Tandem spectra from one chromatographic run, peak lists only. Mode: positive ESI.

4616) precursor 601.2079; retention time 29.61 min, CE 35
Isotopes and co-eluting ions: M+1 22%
M/Z: 583.0775; 565.0953; 540.8754; 515.0642; 496.9430; 486.3554; 483.0938; 468.9976; 468.0184; 439.1657; 424.1078; 421.3456; 353.3815; 350.2052; 344.1080; 282.2838; 279.1212; 220.0442
Rel. Int.: 7; 5; 2; 3; 2; 9; 6; 8; 3; 100; 2; 3; 3; 2; 2; 2; 2; 2

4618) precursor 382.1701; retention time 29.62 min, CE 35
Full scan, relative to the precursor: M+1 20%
M/Z: 365.0837; 364.0944; 347.2731; 346.3252; 335.8514; 328.2825; 301.3198; 293.0739; 292.3123; 277.8222; 220.1484; 203.0298; 202.1508; 174.9743; 167.0782; 165.9321; 157.0723; 111.1499
Rel. Int.: 3; 25; 3; 6; 4; 2; 2; 1; 2; 2; 100; 1; 2; 3; 9; 2; 2; 1

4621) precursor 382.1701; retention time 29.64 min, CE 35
M/Z: 364.2829; 360.3123; 350.3196; 346.2499; 324.9290; 322.2109; 317.2198; 280.2354; 267.1727; 261.1508; 220.1284; 215.0993; 203.1254; 175.0018; 167.0363; 156.8896; 139.0159
Rel. Int.: 22; 1; 2; 7; 3; 2; 1; 1; 2; 1; 100; 1; 2; 4; 1; 1; 1

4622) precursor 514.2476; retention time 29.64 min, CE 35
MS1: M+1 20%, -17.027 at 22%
M/Z: 496.2513; 483.9957; 478.6545; 438.9672; 428.3066; 399.1461; 395.9549; 385.2286; 382.2683; 366.0336; 352.2621; 348.9146; 334.7953; 334.0988; 186.7725; 167.0357; 166.0876; 156.8044
Rel. Int.: 100; 11; 11; 11; 8; 10; 25; 8; 19; 10; 14; 17; 8; 13; 15; 11; 62; 8

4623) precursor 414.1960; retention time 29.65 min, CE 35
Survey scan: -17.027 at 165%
M/Z: 400.4472; 396.2113; 380.2431; 370.3507; 369.1404; 366.1447; 356.2437; 354.9960; 348.6978; 293.2800; 284.9896; 280.9446; 278.2271; 256.9245; 252.0926; 249.1277; 211.9884; 136.0006
Rel. Int.: 9; 100; 9; 8; 8; 32; 6; 19; 7; 18; 25; 9; 8; 9; 38; 19; 12; 8

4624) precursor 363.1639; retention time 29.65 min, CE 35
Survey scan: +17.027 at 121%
M/Z: 345.9911; 345.1408; 334.9696; 317.0760; 315.1728; 303.7957; 301.1863; 299.2132; 297.1406; 288.9016; 278.2835; 274.3436; 234.0559; 225.0474; 216.1736; 201.0670; 199.8851; 182.9131
Rel. Int.: 5; 100; 3; 5; 4; 5; 6; 6; 5; 3; 3; 3; 12; 7; 82; 9; 3; 3

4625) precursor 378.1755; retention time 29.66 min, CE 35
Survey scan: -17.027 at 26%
M/Z: 361.0718; 360.3202; 342.0463; 312.0455; 297.0664; 289.0374; 288.0471; 277.2035; 275.9698; 231.1108; 217.1853; 216.2063; 198.0415; 197.0285; 181.0057; 180.2037; 137.0730; 130.1565
Rel. Int.: 33; 100; 14; 10; 5; 5; 8; 6; 33; 10; 31; 13; 8; 5; 28; 9; 9; 5

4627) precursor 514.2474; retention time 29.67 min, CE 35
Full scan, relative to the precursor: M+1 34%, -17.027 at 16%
M/Z: 497.2018; 496.1427; 479.0427; 478.1434; 470.2285; 467.9295; 447.1859; 396.0103; 382.3000; 355.0316; 352.0872; 345.0649; 337.9099; 333.9805; 318.2135; 276.0316; 187.0739; 166.0115
Rel. Int.: 24; 48; 19; 41; 22; 17; 18; 66; 43; 28; 49; 17; 16; 42; 21; 16; 25; 100

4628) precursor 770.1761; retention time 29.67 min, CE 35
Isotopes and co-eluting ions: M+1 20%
M/Z: 752.1552; 695.0989; 677.1528; 641.1379; 623.1440; 572.0103; 566.0690; 554.3016; 548.0908; 538.2139; 520.2401; 512.1883; 409.2084; 334.0099
Rel. Int.: 8; 13; 2; 100; 2; 1; 29; 4; 2; 3; 1; 3; 1; 1

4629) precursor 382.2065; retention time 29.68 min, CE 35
M/Z: 364.9926; 364.1164; 346.0704; 336.2626; 322.1547; 311.0574; 289.9495; 279.8924; 220.0924; 217.1541; 185.0084; 184.0805; 175.0362; 166.9720; 136.0228
Rel. Int.: 3; 8; 5; 1; 2; 1; 1; 1; 100; 2; 1; 1; 3; 5; 1

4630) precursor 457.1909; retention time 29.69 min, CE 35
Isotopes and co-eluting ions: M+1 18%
M/Z: 448.1411; 440.1598; 439.1692; 431.3066; 422.2586; 421.0834; 414.1412; 397.3858; 396.1351; 351.0674; 339.1340; 321.1777; 320.2365; 303.0256; 278.1428; 277.2477; 266.8836; 163.0294
Rel. Int.: 7; 6; 100; 5; 5; 5; 5; 4; 3; 3; 33; 12; 5; 7; 3; 4; 4; 9

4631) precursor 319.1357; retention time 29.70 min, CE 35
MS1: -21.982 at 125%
M/Z: 302.1371; 300.9684; 290.9082; 289.1966; 286.9764; 283.1554; 278.0556; 276.8794; 273.0840; 271.0163; 258.1824; 237.9975; 229.1582; 199.0838; 186.9058; 185.1187; 177.2156; 157.0919
Rel. Int.: 4; 39; 2; 3; 2; 2; 3; 2; 3; 1; 2; 4; 3; 3; 2; 5; 1; 100

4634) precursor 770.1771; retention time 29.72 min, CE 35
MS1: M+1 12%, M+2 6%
M/Z: 752.2042; 695.1497; 677.1610; 641.1565; 623.1828; 572.2301; 566.1392; 554.2076; 548.2170; 538.1138; 512.2570; 443.0919; 409.1052
Rel. Int.: 7; 16; 2; 100; 2; 2; 33; 5; 2; 3; 2; 1; 1

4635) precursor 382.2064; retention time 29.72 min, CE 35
M/Z: 365.0981; 364.1968; 344.7061; 329.3040; 292.0716; 220.0179; 201.9991; 184.0725; 166.9686; 166.0621
Rel. Int.: 1; 12; 1; 1; 1; 100; 2; 1; 5; 2

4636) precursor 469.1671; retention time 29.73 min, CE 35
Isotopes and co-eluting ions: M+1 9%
M/Z: 457.9067; 451.2603; 439.3112; 433.2633; 428.0276; 425.0958; 404.0569; 375.2296; 362.7178; 351.0951; 335.1643; 307.2872; 306.0607; 279.1644; 269.2367; 253.2365; 252.2208; 213.1743
Rel. Int.: 12; 100; 10; 27; 15; 10; 15; 15; 11; 71; 10; 70; 13; 10; 11; 15; 10; 21

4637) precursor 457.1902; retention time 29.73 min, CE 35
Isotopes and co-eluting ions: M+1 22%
M/Z: 447.8207; 440.3657; 439.2456; 423.3631; 422.3725; 421.4212; 419.4804; 416.1382; 413.3997; 403.1719; 339.1491; 336.2217; 321.1618; 295.1721; 280.8737; 277.2821; 259.0331; 240.9338
Rel. Int.: 6; 9; 100; 4; 4; 4; 4; 3; 3; 3; 34; 6; 15; 17; 7; 4; 3; 3

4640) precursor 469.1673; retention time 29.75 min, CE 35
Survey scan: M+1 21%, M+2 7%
M/Z: 451.2301; 434.0112; 433.1317; 425.2787; 415.0330; 409.3406; 397.3739; 394.1618; 388.3532; 378.3964; 375.1628; 351.1496; 333.1822; 329.9677; 319.3131; 314.9982; 307.1381; 288.8705
Rel. Int.: 100; 10; 23; 8; 26; 16; 12; 8; 8; 6; 22; 62; 7; 12; 7; 6; 32; 11

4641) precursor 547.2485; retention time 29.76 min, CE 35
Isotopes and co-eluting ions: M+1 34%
M/Z: 537.8895; 531.4703; 528.6541; 527.8460; 512.1155; 502.9798; 493.3121; 481.7693; 401.0772; 385.2173; 381.9413; 380.7146; 371.4186; 332.1938; 220.0773; 201.0939; 184.1544; 166.0860
Rel. Int.: 3; 2; 3; 3; 2; 2; 2; 5; 3; 2; 100; 3; 4; 2; 45; 5; 3; 10

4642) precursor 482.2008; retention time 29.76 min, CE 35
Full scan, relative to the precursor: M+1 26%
M/Z: 466.3400; 465.0490; 447.2662; 439.2776; 438.1939; 418.1430; 417.2869; 402.8049; 391.0579; 354.2233; 350.7994; 335.1974; 307.2371; 301.1407; 230.9738; 203.1969; 167.0681; 165.9794
Rel. Int.: 22; 24; 31; 8; 6; 13; 10; 8; 5; 20; 7; 16; 18; 10; 5; 5; 93; 100

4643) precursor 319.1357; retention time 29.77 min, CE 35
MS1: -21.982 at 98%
M/Z: 301.1802; 300.1407; 291.1830; 283.0805; 273.1716; 271.1584; 259.2264; 255.0918; 229.1038; 227.9848; 216.8314; 199.1371; 196.9993; 184.9115; 165.0238; 157.0150; 139.1607; 133.0741
Rel. Int.: 26; 4; 2; 2; 5; 1; 1; 5; 3; 2; 1; 4; 2; 8; 1; 100; 2; 1

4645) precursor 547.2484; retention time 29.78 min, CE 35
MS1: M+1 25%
M/Z: 538.5465; 530.3618; 529.0547; 474.9506; 471.9215; 434.7392; 425.3345; 414.3868; 385.1267; 382.1089; 381.4451; 371.2418; 360.1868; 220.0821; 218.9106; 202.1484; 183.1203; 165.9228
Rel. Int.: 3; 11; 14; 2; 4; 2; 3; 3; 5; 100; 19; 6; 2; 62; 13; 2; 2; 17

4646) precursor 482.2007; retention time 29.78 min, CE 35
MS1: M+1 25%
M/Z: 466.3967; 465.0859; 450.4708; 447.3363; 436.6812; 426.2553; 423.3924; 364.9524; 354.2332; 351.2061; 349.0622; 336.1392; 321.0996; 307.2993; 301.9513; 297.0588; 167.0690; 166.0882
Rel. Int.: 18; 55; 13; 21; 14; 10; 20; 14; 40; 19; 11; 19; 18; 12; 11; 11; 92; 100

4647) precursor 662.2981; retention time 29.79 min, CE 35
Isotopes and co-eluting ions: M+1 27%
M/Z: 644.0724; 617.6571; 580.0550; 570.9425; 511.3591; 500.0629; 479.1296; 461.1124; 364.7803; 355.2391; 316.8224; 311.2785; 305.0388; 298.9251; 295.1143; 287.2892; 281.0519; 263.0490
Rel. Int.: 100; 37; 22; 26; 26; 60; 49; 22; 23; 27; 59; 83; 24; 25; 64; 29; 69; 50

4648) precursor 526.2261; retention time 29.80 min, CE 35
M/Z: 510.3936; 508.1532; 397.2076; 379.1458; 364.2531; 361.3571; 177.0139; 166.1037
Rel. Int.: 1; 7; 2; 1; 3; 2; 1; 100

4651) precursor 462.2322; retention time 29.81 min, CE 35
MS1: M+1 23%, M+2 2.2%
M/Z: 296.8966; 296.2868; 166.0305; 135.0061
Rel. Int.: 4; 2; 100; 4

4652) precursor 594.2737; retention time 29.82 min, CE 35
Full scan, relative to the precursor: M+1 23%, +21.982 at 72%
M/Z: 576.1857; 533.9382; 509.1994; 486.4105; 461.9703; 432.0825; 428.8322; 428.0929; 411.4552; 368.9114; 320.6629; 298.2120; 296.8043; 296.1620; 295.0248; 266.8723; 241.1922; 239.1335
Rel. Int.: 6; 2; 3; 3; 4; 1; 23; 8; 2; 2; 2; 5; 100; 21; 3; 36; 2; 4

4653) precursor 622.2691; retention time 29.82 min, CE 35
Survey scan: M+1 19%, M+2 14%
M/Z: 604.1576; 572.6880; 535.2208; 475.8537; 474.2528; 460.4694; 459.6741; 456.7332; 439.0735; 418.4622; 390.7574; 339.0413; 338.3201; 280.9345; 280.2659; 276.8041; 260.9091; 257.0592
Rel. Int.: 5; 3; 1; 3; 2; 2; 2; 100; 5; 2; 1; 22; 7; 10; 1; 7; 2; 3

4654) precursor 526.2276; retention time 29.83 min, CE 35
M/Z: 517.3093; 507.4667; 493.8276; 482.2715; 480.3371; 445.3090; 439.2545; 407.9360; 364.3128; 361.1805; 345.2428; 260.9834; 245.9823; 224.9304; 209.9921; 199.1775; 182.2263; 166.0039
Rel. Int.: 2; 2; 1; 5; 2; 3; 2; 1; 3; 2; 4; 1; 2; 2; 2; 2; 1; 100

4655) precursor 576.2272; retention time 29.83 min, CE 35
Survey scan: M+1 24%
M/Z: 558.1044; 557.0694; 540.2604; 532.3471; 526.9205; 503.9480; 478.2583; 427.7775; 414.3244; 404.4167; 396.0856; 394.1774; 392.8976; 381.3810; 357.1977; 328.3487; 249.0984; 166.0724
Rel. Int.: 7; 2; 2; 2; 2; 2; 1; 2; 16; 1; 1; 2; 4; 2; 5; 2; 2; 100

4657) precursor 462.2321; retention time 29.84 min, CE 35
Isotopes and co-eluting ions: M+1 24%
M/Z: 296.7208; 166.0354; 135.0052
Rel. Int.: 6; 100; 4

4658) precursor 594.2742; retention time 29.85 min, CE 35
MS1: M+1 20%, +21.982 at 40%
M/Z: 576.0779; 461.5534; 447.2712; 431.9839; 428.8015; 427.9974; 398.4795; 350.2114; 312.3174; 298.0573; 296.7469; 295.9424; 294.6927; 278.0848; 266.8787; 232.9006
Rel. Int.: 3; 6; 2; 1; 28; 11; 1; 2; 2; 6; 100; 14; 2; 1; 25; 1

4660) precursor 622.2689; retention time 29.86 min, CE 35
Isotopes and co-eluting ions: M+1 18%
M/Z: 604.1351; 603.2980; 587.0039; 504.2875; 460.4891; 457.0163; 456.4011; 444.1891; 390.3380; 338.8373; 338.1752; 320.9614; 320.3408; 302.8442; 295.1266; 291.1631; 281.0975; 277.1804
Rel. Int.: 3; 3; 2; 2; 2; 100; 24; 3; 3; 22; 3; 16; 12; 4; 3; 2; 11; 9

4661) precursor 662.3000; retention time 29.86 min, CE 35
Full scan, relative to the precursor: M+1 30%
M/Z: 644.3146; 643.5854; 499.9016; 497.4071; 496.7771; 479.1006; 442.8110; 417.2131; 368.7338; 347.2756; 335.2533; 329.2283; 317.1733; 298.9683; 294.9561; 281.0878; 263.0235; 227.1732
Rel. Int.: 35; 19; 27; 18; 19; 23; 20; 15; 14; 33; 19; 13; 13; 17; 40; 100; 32; 22

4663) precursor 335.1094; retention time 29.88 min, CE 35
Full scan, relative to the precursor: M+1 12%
M/Z: 326.3032; 318.2015; 317.1098; 316.2072; 305.1541; 299.1418; 290.1324; 289.1768; 285.1259; 277.1918; 247.1191; 242.8655; 235.0389; 203.0829; 173.0161; 154.9866; 138.1298; 137.0268
Rel. Int.: 5; 5; 39; 13; 3; 9; 4; 8; 7; 5; 5; 6; 4; 4; 28; 3; 51; 100

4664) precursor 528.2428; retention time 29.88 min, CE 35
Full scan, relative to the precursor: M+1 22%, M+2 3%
M/Z: 516.0964; 513.3162; 512.1752; 346.8158; 311.0901; 203.0824; 200.9942; 173.0491; 168.2081; 167.0582; 166.0028; 148.8870
Rel. Int.: 2; 2; 10; 3; 8; 2; 1; 1; 1; 19; 100; 1

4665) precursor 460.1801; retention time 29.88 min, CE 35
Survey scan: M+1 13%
M/Z: 442.3153; 421.8551; 399.1870; 396.9137; 395.2188; 386.1837; 369.7162; 367.9266; 360.9630; 338.8578; 330.9748; 314.2580; 298.1945; 285.9856; 234.9267; 195.2509; 193.8886; 147.1191
Rel. Int.: 35; 15; 32; 69; 40; 18; 22; 34; 45; 18; 19; 25; 100; 14; 53; 22; 45; 14

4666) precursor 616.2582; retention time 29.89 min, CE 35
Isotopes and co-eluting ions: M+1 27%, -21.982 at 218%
M/Z: 598.0833; 580.0148; 487.7529; 454.2868; 433.2249; 432.4493; 415.1100; 397.0173; 379.3872; 378.7271; 361.0270; 305.2881; 293.1696; 260.9100; 249.0330; 230.9187; 224.2341; 197.2498
Rel. Int.: 100; 5; 3; 7; 12; 10; 6; 26; 6; 11; 3; 6; 3; 4; 14; 20; 2; 3

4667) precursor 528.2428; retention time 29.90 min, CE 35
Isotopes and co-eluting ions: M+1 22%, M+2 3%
M/Z: 520.6439; 512.3262; 510.9792; 497.4081; 493.0834; 469.4523; 413.4619; 411.2281; 408.1978; 383.1111; 367.1627; 363.9210; 358.9851; 202.0414; 201.0598; 171.0443; 166.9757; 166.0858
Rel. Int.: 4; 4; 33; 3; 6; 8; 6; 11; 5; 3; 16; 5; 7; 22; 54; 4; 60; 100

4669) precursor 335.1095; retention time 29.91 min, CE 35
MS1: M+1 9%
M/Z: 318.3795; 317.1652; 316.1350; 307.2058; 296.3221; 275.2369; 268.2801; 261.1196; 228.9616; 207.9808; 201.0660; 180.0521; 172.9435; 172.0874; 155.0201; 138.9464; 138.1200; 136.9474
Rel. Int.: 5; 13; 9; 3; 2; 3; 1; 2; 1; 1; 2; 3; 10; 2; 2; 2; 8; 100

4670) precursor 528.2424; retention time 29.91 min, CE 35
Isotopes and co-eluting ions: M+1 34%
M/Z: 521.1631; 511.9982; 494.4540; 347.2090; 329.0128; 328.0443; 311.0883; 292.9990; 202.9984; 201.0832; 184.8341; 167.0332; 165.9602; 163.1621; 149.0457
Rel. Int.: 1; 14; 1; 2; 2; 1; 11; 2; 3; 1; 3; 21; 100; 1; 1

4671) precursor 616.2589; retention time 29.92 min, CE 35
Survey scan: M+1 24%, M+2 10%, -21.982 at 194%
M/Z: 598.6786; 597.9925; 580.1640; 484.2238; 453.4189; 432.9304; 431.9471; 415.3531; 414.7051; 413.1800; 407.6540; 396.9849; 379.0272; 304.9376; 289.1864; 257.2239; 248.8748; 231.0394
Rel. Int.: 5; 100; 3; 3; 4; 16; 9; 7; 20; 3; 3; 50; 39; 7; 3; 4; 12; 10

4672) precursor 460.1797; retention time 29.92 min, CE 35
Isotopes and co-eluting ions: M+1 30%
M/Z: 445.0526; 442.1651; 423.8453; 418.7414; 389.4464; 372.1732; 360.9279; 355.2318; 328.2068; 312.9229; 298.1352; 297.2415; 279.9790; 210.1306; 194.0528; 179.1764; 175.8034; 165.9092
Rel. Int.: 60; 42; 27; 18; 36; 33; 28; 20; 16; 70; 100; 32; 31; 45; 24; 25; 20; 38

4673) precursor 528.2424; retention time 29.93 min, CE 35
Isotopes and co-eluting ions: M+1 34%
M/Z: 520.4189; 516.0232; 512.3818; 511.3022; 464.3412; 443.3876; 414.1499; 366.9916; 365.2420; 363.9740; 363.2709; 202.0735; 200.9130; 183.0385; 167.0321; 166.0425; 165.1160; 153.0828
Rel. Int.: 14; 17; 6; 36; 12; 8; 8; 22; 8; 25; 9; 40; 70; 12; 63; 100; 11; 11

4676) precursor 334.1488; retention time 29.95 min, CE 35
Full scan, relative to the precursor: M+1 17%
M/Z: 325.2261; 316.2450; 306.2217; 303.7602; 298.2551; 275.0036; 247.9178; 246.2773; 232.0691; 180.0323; 136.9068
Rel. Int.: 1; 9; 1; 2; 1; 1; 2; 2; 2; 3; 100

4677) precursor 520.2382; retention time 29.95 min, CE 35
M/Z: 503.4382; 502.3094; 484.2817; 474.3533; 438.7347; 399.0524; 393.9865; 388.7775; 355.2159; 353.9872; 344.1221; 339.9739; 337.0915; 322.0383; 300.8833; 298.0570; 208.1683; 166.0295
Rel. Int.: 9; 53; 3; 4; 4; 5; 6; 8; 23; 4; 3; 4; 13; 5; 6; 3; 5; 100

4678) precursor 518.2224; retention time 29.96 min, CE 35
M/Z: 501.3330; 500.0665; 389.2125; 388.3903; 386.2875; 375.1627; 370.8848; 355.2758; 353.1149; 335.1030; 317.2796; 316.6715; 299.0873; 280.8978; 253.1946; 245.0375; 172.9893; 166.0632
Rel. Int.: 13; 7; 3; 3; 3; 3; 2; 2; 9; 13; 6; 3; 10; 6; 2; 2; 5; 100

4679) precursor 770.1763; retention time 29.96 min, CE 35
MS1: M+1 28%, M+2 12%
M/Z: 753.1567; 752.4534; 696.2585; 695.4685; 678.0580; 642.1443; 641.2895; 624.0090; 572.2801; 567.1099; 566.0750; 555.2795; 554.3724; 549.2465; 539.1119; 513.1725; 512.2755; 410.2133
Rel. Int.: 13; 2; 18; 4; 3; 100; 37; 5; 2; 28; 11; 5; 3; 1; 2; 2; 2; 1

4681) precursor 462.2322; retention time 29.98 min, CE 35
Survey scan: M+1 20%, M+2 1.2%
M/Z: 445.2155; 373.1685; 364.1498; 300.8839; 297.6765; 296.6773; 281.2711; 195.0598; 166.9966; 166.0728; 136.0077; 134.9956
Rel. Int.: 7; 1; 1; 4; 5; 4; 1; 2; 84; 100; 2; 5

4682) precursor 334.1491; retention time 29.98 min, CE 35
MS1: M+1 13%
M/Z: 316.0700; 288.1904; 248.0808; 231.8968; 179.9530; 137.0240; 121.8588
Rel. Int.: 4; 3; 1; 2; 3; 100; 1

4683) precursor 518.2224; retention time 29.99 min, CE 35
M/Z: 501.3323; 500.5290; 492.1564; 469.8561; 387.2796; 359.2714; 356.3132; 353.0567; 334.9688; 333.2133; 316.9291; 299.1163; 281.0405; 253.0899; 220.8696; 173.0644; 165.9717; 155.0648
Rel. Int.: 15; 7; 2; 2; 3; 3; 5; 19; 9; 2; 4; 13; 7; 4; 2; 4; 100; 2

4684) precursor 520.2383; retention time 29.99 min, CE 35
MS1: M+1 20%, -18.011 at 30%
M/Z: 511.3602; 503.4437; 502.3126; 484.3715; 474.4111; 454.0007; 391.3422; 369.9632; 366.3588; 358.0667; 355.1454; 354.1714; 337.3007; 335.1481; 308.3202; 297.7680; 167.0285; 166.0642
Rel. Int.: 4; 5; 40; 3; 5; 4; 5; 5; 3; 6; 10; 4; 12; 4; 4; 13; 7; 100

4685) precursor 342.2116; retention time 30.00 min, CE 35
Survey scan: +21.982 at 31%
M/Z: 332.6875; 324.9227; 324.2106; 312.0642; 306.9662; 296.8336; 296.0435; 285.1561; 282.1932; 277.9692; 268.2966; 261.2380; 180.0626; 178.9912; 166.1161; 163.0027; 134.8649; 117.0196
Rel. Int.: 1; 3; 21; 1; 2; 30; 4; 2; 2; 2; 2; 2; 6; 2; 1; 4; 100; 12

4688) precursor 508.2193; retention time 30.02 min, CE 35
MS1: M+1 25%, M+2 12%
M/Z: 490.2062; 471.9093; 454.4364; 407.3493; 390.0787; 361.3845; 349.3256; 346.1757; 343.0365; 324.9048; 324.1830; 310.1385; 308.9058; 306.9478; 293.2277; 260.1101; 165.9418; 145.0789
Rel. Int.: 41; 8; 4; 8; 8; 11; 6; 25; 6; 25; 17; 14; 5; 32; 17; 5; 100; 5

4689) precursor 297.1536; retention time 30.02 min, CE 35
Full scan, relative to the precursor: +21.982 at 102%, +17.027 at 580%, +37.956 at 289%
M/Z: 288.0239; 281.3417; 280.1378; 279.1118; 269.2226; 261.3248; 255.9825; 255.1366; 253.1663; 251.7146; 251.0036; 249.1790; 241.2593; 227.1489; 180.8469; 179.0393; 147.0826; 136.9669
Rel. Int.: 8; 5; 11; 100; 6; 6; 4; 6; 11; 4; 17; 3; 3; 3; 3; 5; 5; 4

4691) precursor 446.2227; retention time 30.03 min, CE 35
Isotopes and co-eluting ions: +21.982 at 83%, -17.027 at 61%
M/Z: 437.1124; 428.1166; 404.3151; 379.0683; 359.0343; 350.7834; 343.1372; 327.2678; 317.2785; 314.1719; 297.1730; 285.2384; 284.1686; 239.1573; 197.9305; 166.8611; 166.1324; 145.1739
Rel. Int.: 46; 100; 20; 22; 9; 10; 12; 9; 19; 26; 11; 10; 56; 13; 15; 14; 25; 17

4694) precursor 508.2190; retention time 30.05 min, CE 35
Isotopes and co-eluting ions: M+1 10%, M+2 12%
M/Z: 490.0074; 462.5451; 455.1074; 407.3352; 389.9785; 387.1214; 379.1304; 345.9728; 324.7839; 324.1057; 310.9121; 310.2192; 306.9529; 306.2076; 293.1146; 171.0051; 166.0527; 145.0402
Rel. Int.: 32; 9; 29; 9; 10; 11; 12; 15; 42; 11; 9; 18; 22; 11; 18; 8; 100; 16

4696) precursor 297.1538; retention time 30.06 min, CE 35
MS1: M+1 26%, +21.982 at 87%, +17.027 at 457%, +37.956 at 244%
M/Z: 288.2937; 280.8780; 279.1963; 269.0303; 261.1815; 252.9318; 252.1884; 251.2125; 243.2086; 237.1640; 233.0440; 213.1043; 167.9883; 162.9430; 144.9626; 124.9384; 103.1068; 99.9820
Rel. Int.: 3; 9; 100; 8; 22; 5; 6; 20; 11; 5; 7; 5; 4; 5; 3; 4; 3; 3

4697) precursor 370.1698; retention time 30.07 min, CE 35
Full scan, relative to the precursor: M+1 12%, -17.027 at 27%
M/Z: 352.8033; 352.0249; 335.0034; 334.2806; 328.2738; 326.2629; 325.2170; 324.1887; 316.9763; 298.8154; 281.1266; 273.7069; 232.8936; 190.9107; 189.1887; 172.9176; 163.0034; 154.9471
Rel. Int.: 91; 29; 100; 42; 5; 5; 7; 13; 30; 26; 13; 7; 6; 51; 6; 16; 6; 10

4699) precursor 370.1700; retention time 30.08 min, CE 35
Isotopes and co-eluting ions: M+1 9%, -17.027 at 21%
M/Z: 353.0741; 352.3130; 334.9492; 333.8254; 328.0859; 326.2618; 324.1346; 317.0613; 316.3213; 298.9520; 297.3240; 282.2604; 237.9448; 208.0180; 191.0433; 190.0515; 173.0880; 145.1306
Rel. Int.: 43; 65; 100; 6; 9; 13; 4; 34; 8; 14; 5; 4; 4; 6; 46; 11; 9; 4

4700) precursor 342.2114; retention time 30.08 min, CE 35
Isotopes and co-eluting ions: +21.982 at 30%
M/Z: 324.9728; 324.1678; 323.1398; 314.3297; 307.0742; 306.2841; 297.9380; 296.9612; 296.3223; 295.1757; 268.3074; 267.1379; 231.0005; 180.1340; 179.0246; 162.8602; 134.8633; 116.9013
Rel. Int.: 7; 16; 3; 2; 3; 3; 2; 14; 11; 3; 1; 1; 3; 4; 3; 3; 100; 15

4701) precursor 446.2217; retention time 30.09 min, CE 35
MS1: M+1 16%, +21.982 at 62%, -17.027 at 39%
M/Z: 437.7185; 429.0752; 428.3147; 425.3152; 400.1703; 370.8807; 350.8544; 342.4152; 314.0473; 302.8953; 296.9680; 284.2233; 266.8690; 260.9331; 248.2594; 165.9581; 152.1398; 140.9980
Rel. Int.: 30; 37; 71; 22; 28; 17; 59; 15; 100; 14; 12; 28; 19; 24; 12; 14; 45; 15

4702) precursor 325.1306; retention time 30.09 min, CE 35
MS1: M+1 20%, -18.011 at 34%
M/Z: 307.1430; 269.1610; 268.1691; 212.0810; 163.0239
Rel. Int.: 3; 39; 100; 4; 1

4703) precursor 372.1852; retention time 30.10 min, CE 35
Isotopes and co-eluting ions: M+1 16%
M/Z: 354.9456; 354.0912; 336.7304; 328.9971; 326.3627; 318.3671; 299.1407; 295.0697; 269.9344; 258.9941; 240.0307; 237.8143; 225.1718; 209.9854; 207.1532; 166.0318; 149.0216; 120.0312
Rel. Int.: 24; 100; 13; 3; 5; 4; 4; 26; 3; 4; 6; 4; 4; 10; 5; 14; 3; 7

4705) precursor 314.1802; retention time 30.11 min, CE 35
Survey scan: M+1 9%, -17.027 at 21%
M/Z: 305.2952; 300.1559; 294.2473; 286.1260; 280.2046; 270.7017; 267.9009; 267.1310; 259.8740; 252.0237; 250.2574; 234.2000; 182.0666; 168.0987; 152.1384; 135.0099; 132.0110; 117.0309
Rel. Int.: 4; 8; 2; 6; 3; 1; 2; 1; 2; 1; 1; 2; 1; 3; 3; 100; 1; 6

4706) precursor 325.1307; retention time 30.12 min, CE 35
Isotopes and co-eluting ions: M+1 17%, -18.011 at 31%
M/Z: 307.1190; 269.1313; 268.1288; 212.0623; 163.0224
Rel. Int.: 4; 48; 100; 4; 1

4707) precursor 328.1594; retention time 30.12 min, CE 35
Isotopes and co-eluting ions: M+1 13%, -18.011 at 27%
M/Z: 319.3245; 310.8759; 310.1955; 309.2354; 300.1506; 296.7386; 292.8917; 284.2802; 283.0396; 271.1470; 269.1436; 268.0170; 250.9883; 166.0758; 148.9427; 134.8450; 130.9186; 117.0415
Rel. Int.: 11; 39; 72; 9; 6; 13; 11; 4; 5; 6; 6; 6; 4; 7; 100; 39; 19; 4

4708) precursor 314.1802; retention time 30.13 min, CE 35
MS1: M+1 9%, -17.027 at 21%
M/Z: 300.0937; 299.1877; 298.0477; 297.1356; 287.2863; 274.0090; 273.1537; 270.8519; 269.0593; 228.8392; 227.2069; 203.0845; 195.0226; 193.1830; 188.0162; 153.0339; 136.0492; 134.8419
Rel. Int.: 18; 18; 63; 100; 9; 5; 13; 35; 10; 7; 5; 13; 7; 7; 19; 41; 27; 24

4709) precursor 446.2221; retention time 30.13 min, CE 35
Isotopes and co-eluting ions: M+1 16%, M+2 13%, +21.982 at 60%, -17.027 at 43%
M/Z: 438.8497; 430.9398; 430.2856; 391.4196; 380.3306; 377.0966; 356.2286; 350.1817; 318.9532; 308.1312; 302.1951; 301.2356; 285.9757; 269.2179; 257.8240; 206.2399; 167.0526; 165.9316
Rel. Int.: 4; 92; 57; 11; 5; 10; 4; 4; 7; 6; 5; 18; 13; 100; 5; 4; 5; 6

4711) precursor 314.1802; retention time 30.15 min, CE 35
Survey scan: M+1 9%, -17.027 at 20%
M/Z: 296.8014; 296.0169; 278.9028; 278.2224; 134.9296; 116.9282
Rel. Int.: 100; 6; 1; 1; 39; 2

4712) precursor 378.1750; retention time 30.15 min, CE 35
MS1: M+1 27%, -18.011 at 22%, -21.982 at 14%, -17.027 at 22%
M/Z: 368.7643; 360.9262; 360.0490; 343.0018; 332.3672; 324.9660; 318.0070; 307.1344; 303.1986; 297.8240; 276.9397; 273.0781; 255.1135; 231.1179; 217.1370; 216.0977; 180.9548; 137.0414
Rel. Int.: 5; 100; 40; 8; 5; 4; 10; 6; 9; 7; 4; 7; 5; 6; 8; 17; 37; 11

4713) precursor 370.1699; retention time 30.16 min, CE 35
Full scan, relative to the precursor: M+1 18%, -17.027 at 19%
M/Z: 360.2654; 355.0171; 354.2169; 353.3524; 336.3887; 329.3428; 327.1715; 307.1100; 301.1646; 295.0938; 281.7102; 258.7472; 222.8975; 210.1357; 169.1073; 165.9521; 163.0953; 110.0555
Rel. Int.: 4; 9; 100; 8; 9; 3; 5; 7; 4; 25; 8; 24; 6; 10; 4; 8; 4; 8

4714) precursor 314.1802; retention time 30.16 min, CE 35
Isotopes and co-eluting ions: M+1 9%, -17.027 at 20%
M/Z: 305.6959; 300.1359; 297.9078; 297.0184; 286.8285; 274.0619; 273.2550; 269.0673; 267.1278; 258.8606; 231.1803; 227.0804; 188.1132; 177.1922; 153.0669; 138.9616; 135.9536; 134.9425
Rel. Int.: 4; 22; 100; 90; 6; 6; 32; 18; 5; 10; 8; 8; 9; 9; 25; 8; 27; 14

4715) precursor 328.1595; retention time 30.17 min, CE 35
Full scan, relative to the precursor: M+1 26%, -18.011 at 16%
M/Z: 309.7101; 300.1840; 296.8108; 293.0706; 278.7540; 268.9531; 252.1296; 251.2174; 234.9987; 215.9432; 194.1182; 175.8326; 166.0772; 148.8930; 134.9935; 130.9821; 121.0456; 117.1261
Rel. Int.: 15; 3; 19; 5; 3; 6; 3; 6; 6; 4; 3; 3; 8; 100; 29; 10; 3; 5

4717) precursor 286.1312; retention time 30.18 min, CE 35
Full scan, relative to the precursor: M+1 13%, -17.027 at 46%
M/Z: 272.2041; 271.0018; 270.1359; 269.0133; 268.1456; 258.1318; 254.0368; 250.9325; 240.1104; 230.1837; 228.2594; 226.1226; 213.7845; 194.1691; 168.1098; 165.1282; 124.1245; 121.9346
Rel. Int.: 9; 23; 8; 33; 92; 51; 23; 14; 19; 8; 12; 9; 10; 7; 7; 11; 14; 100

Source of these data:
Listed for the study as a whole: Petroselinum crispum, blank sample
Instrument: LTQ-FT (Thermo Fisher Scientific)
Run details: treatment: greenhouse grown; cultivar: Paramount; tissue: shoot
Study: LC-MS analysis of parsley
